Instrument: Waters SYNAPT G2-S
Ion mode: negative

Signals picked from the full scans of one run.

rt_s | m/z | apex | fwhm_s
123 | 381.013 | 1.5e3 | 28
123 | 152.034 | 1.1e3 | 6
123 | 355.104 | 1.0e3 | 7
123 | 244.976 | 9.7e2 | 5
123 | 363.164 | 9.2e2 | 5
123 | 219.123 | 8.9e2 | 8
123 | 209.030 | 8.8e2 | 6
123 | 348.112 | 5.4e2 | 9
123 | 213.076 | 3.9e2 | 11
123 | 147.030 | 3.1e2 | 10
124 | 287.023 | 9.9e2 | 7
124 | 266.082 | 8.6e2 | 19
124 | 176.986 | 8.2e2 | 4
124 | 131.035 | 7.3e2 | 6
124 | 439.055 | 5.6e2 | 3
124 | 325.098 | 3.6e2 | 6
124 | 261.043 | 3.0e2 | 4
125 | 103.003 | 1.3e3 | 6
125 | 339.074 | 1.2e3 | 4
125 | 387.129 | 1.0e3 | 21
125 | 157.014 | 8.2e2 | 9
125 | 211.060 | 5.8e2 | 8
126 | 394.076 | 1.8e3 | 3
126 | 609.146 | 1.5e3 | 3
126 | 378.980 | 1.2e3 | 3
126 | 268.943 | 1.2e3 | 3
126 | 121.029 | 1.1e3 | 7
126 | 167.070 | 9.7e2 | 7
126 | 308.935 | 9.6e2 | 5
126 | 274.129 | 8.4e2 | 6
126 | 189.417 | 3.5e2 | 5
127 | 114.092 | 1.5e3 | 4
127 | 333.028 | 1.5e3 | 6
127 | 292.086 | 1.5e3 | 8
127 | 442.972 | 1.3e3 | 10
127 | 623.124 | 1.2e3 | 8
127 | 290.070 | 1.0e3 | 5
127 | 324.057 | 5.5e2 | 4
127 | 358.162 | 3.8e2 | 5
127 | 461.034 | 3.8e2 | 6
127 | 189.398 | 3.3e2 | 6
127 | 187.097 | 2.3e2 | 8
128 | 189.112 | 1.2e3 | 5
128 | 429.140 | 9.0e2 | 5
128 | 363.071 | 4.9e2 | 6
128 | 178.983 | 4.2e2 | 15
128 | 775.210 | 2.7e2 | 5
128 | 595.080 | 1.9e2 | 6
128 | 189.292 | 1.8e2 | 9
129 | 214.108 | 1.4e3 | 8
129 | 348.130 | 1.4e3 | 4
129 | 369.083 | 1.4e3 | 5
129 | 345.039 | 9.7e2 | 12
129 | 256.977 | 4.1e2 | 11
130 | 377.145 | 1.5e3 | 14
130 | 259.118 | 1.2e3 | 5
130 | 633.163 | 1.1e3 | 5
130 | 100.003 | 1.1e3 | 7
130 | 350.946 | 8.9e2 | 11
130 | 128.035 | 6.7e2 | 6
130 | 263.004 | 6.3e2 | 8
130 | 153.092 | 4.7e2 | 9
130 | 257.102 | 4.4e2 | 6
130 | 203.092 | 4.0e2 | 5
130 | 472.984 | 2.1e2 | 10
131 | 206.978 | 1.7e3 | 7
131 | 385.114 | 1.5e3 | 4
131 | 207.066 | 9.5e2 | 8
131 | 267.087 | 6.6e2 | 14
131 | 287.150 | 5.6e2 | 12
131 | 267.135 | 4.5e2 | 6
131 | 333.119 | 3.4e2 | 9
131 | 194.045 | 3.0e2 | 10
132 | 435.141 | 1.5e3 | 7
132 | 178.087 | 1.4e3 | 4
132 | 189.077 | 1.3e3 | 5
132 | 181.049 | 1.2e3 | 6
132 | 252.978 | 1.0e3 | 11
132 | 216.124 | 6.8e2 | 7
132 | 243.123 | 5.9e2 | 8
132 | 116.035 | 5.5e2 | 6
132 | 622.109 | 4.5e2 | 9
132 | 212.093 | 4.0e2 | 6
132 | 399.128 | 3.2e2 | 10
134 | 187.007 | 1.8e3 | 8
134 | 403.161 | 1.1e3 | 13
134 | 317.125 | 7.5e2 | 12
134 | 228.124 | 7.3e2 | 7
134 | 290.105 | 7.3e2 | 7
134 | 195.066 | 6.9e2 | 8
134 | 310.074 | 6.3e2 | 5
134 | 371.096 | 5.5e2 | 6
134 | 238.963 | 3.3e2 | 8
134 | 297.005 | 3.1e2 | 9
134 | 394.974 | 2.0e2 | 6
135 | 327.109 | 1.7e3 | 7
135 | 231.033 | 1.6e3 | 8
135 | 484.981 | 8.6e2 | 7
135 | 224.055 | 5.3e2 | 6
135 | 157.013 | 4.8e2 | 7
135 | 344.181 | 4.1e2 | 8
135 | 262.074 | 3.8e2 | 6
135 | 133.030 | 3.5e2 | 11
135 | 466.060 | 3.2e2 | 22
136 | 261.125 | 1.7e3 | 6
136 | 190.051 | 1.2e3 | 7
136 | 621.110 | 1.1e3 | 14
136 | 347.135 | 7.5e2 | 13
136 | 292.941 | 5.8e2 | 6
136 | 336.110 | 3.7e2 | 8
136 | 216.909 | 3.4e2 | 13
136 | 573.167 | 3.0e2 | 5
137 | 309.106 | 1.8e3 | 4
137 | 286.129 | 1.4e3 | 3
137 | 330.096 | 9.1e2 | 4
137 | 279.000 | 6.5e2 | 6
137 | 355.138 | 6.3e2 | 5
137 | 149.060 | 5.9e2 | 6
137 | 335.133 | 5.8e2 | 13
137 | 291.018 | 5.3e2 | 9
137 | 124.040 | 5.1e2 | 10
137 | 497.134 | 4.1e2 | 5
137 | 332.116 | 3.9e2 | 5
137 | 171.102 | 3.8e2 | 8
138 | 371.135 | 1.8e3 | 4
138 | 218.997 | 1.8e3 | 15
138 | 275.004 | 1.5e3 | 12
138 | 132.045 | 1.5e3 | 4
138 | 488.123 | 1.1e3 | 3
138 | 550.037 | 9.0e2 | 5
138 | 447.093 | 7.5e2 | 14
138 | 321.154 | 7.2e2 | 4
138 | 315.998 | 4.1e2 | 5
138 | 123.045 | 4.0e2 | 11
138 | 361.151 | 3.9e2 | 13
138 | 345.156 | 3.6e2 | 4
138 | 150.056 | 3.3e2 | 8
138 | 359.135 | 2.7e2 | 25
138 | 326.172 | 2.4e2 | 7
139 | 675.104 | 1.6e3 | 5
139 | 639.230 | 1.2e3 | 3
139 | 281.114 | 1.2e3 | 4
139 | 248.096 | 1.2e3 | 3
139 | 417.175 | 1.2e3 | 8
139 | 217.107 | 1.1e3 | 6
139 | 167.034 | 8.1e2 | 7
139 | 228.124 | 8.0e2 | 4
139 | 270.991 | 6.8e2 | 12
139 | 378.158 | 6.0e2 | 8
139 | 529.009 | 4.5e2 | 7
139 | 331.135 | 3.6e2 | 6
139 | 622.117 | 3.3e2 | 19
140 | 329.088 | 8.9e2 | 3
140 | 197.046 | 8.4e2 | 6
140 | 301.038 | 6.6e2 | 10
140 | 191.034 | 3.8e2 | 9
140 | 306.101 | 3.7e2 | 12
140 | 260.114 | 2.6e2 | 5
141 | 449.108 | 1.5e3 | 4
141 | 440.994 | 1.1e3 | 15
141 | 300.135 | 4.1e2 | 4
141 | 647.200 | 4.0e2 | 14
141 | 570.036 | 3.5e2 | 7
141 | 274.985 | 2.4e2 | 11
141 | 483.003 | 2.4e2 | 9
141 | 456.961 | 1.8e2 | 10
142 | 201.112 | 7.9e2 | 4
142 | 227.128 | 7.8e2 | 10
142 | 498.998 | 3.6e2 | 6
142 | 199.006 | 2.0e2 | 7
143 | 245.177 | 5.6e2 | 9
143 | 245.585 | 5.4e2 | 13
143 | 153.019 | 5.3e2 | 9
143 | 277.002 | 2.7e2 | 9
143 | 507.999 | 2.6e2 | 8
143 | 396.897 | 2.4e2 | 9
145 | 245.469 | 1.4e3 | 8
145 | 245.498 | 1.3e3 | 7
145 | 245.437 | 1.2e3 | 9
145 | 645.184 | 8.2e2 | 4
145 | 236.059 | 7.7e2 | 11
145 | 342.980 | 7.5e2 | 22
145 | 222.076 | 5.1e2 | 8
145 | 1060.165 | 3.4e2 | 11
146 | 661.181 | 1.6e3 | 6
146 | 771.105 | 1.5e3 | 14
146 | 754.078 | 1.3e3 | 10
146 | 449.022 | 1.2e3 | 21
146 | 781.016 | 1.1e3 | 25
146 | 1039.108 | 1.0e3 | 17
146 | 122.069 | 9.5e2 | 22
146 | 493.030 | 9.4e2 | 22
146 | 245.301 | 7.6e2 | 6
146 | 258.134 | 7.0e2 | 3
146 | 245.317 | 6.6e2 | 7
146 | 245.478 | 6.2e2 | 8
146 | 544.951 | 6.0e2 | 27
146 | 203.129 | 5.9e2 | 5
146 | 796.986 | 5.4e2 | 11
146 | 776.999 | 5.4e2 | 17
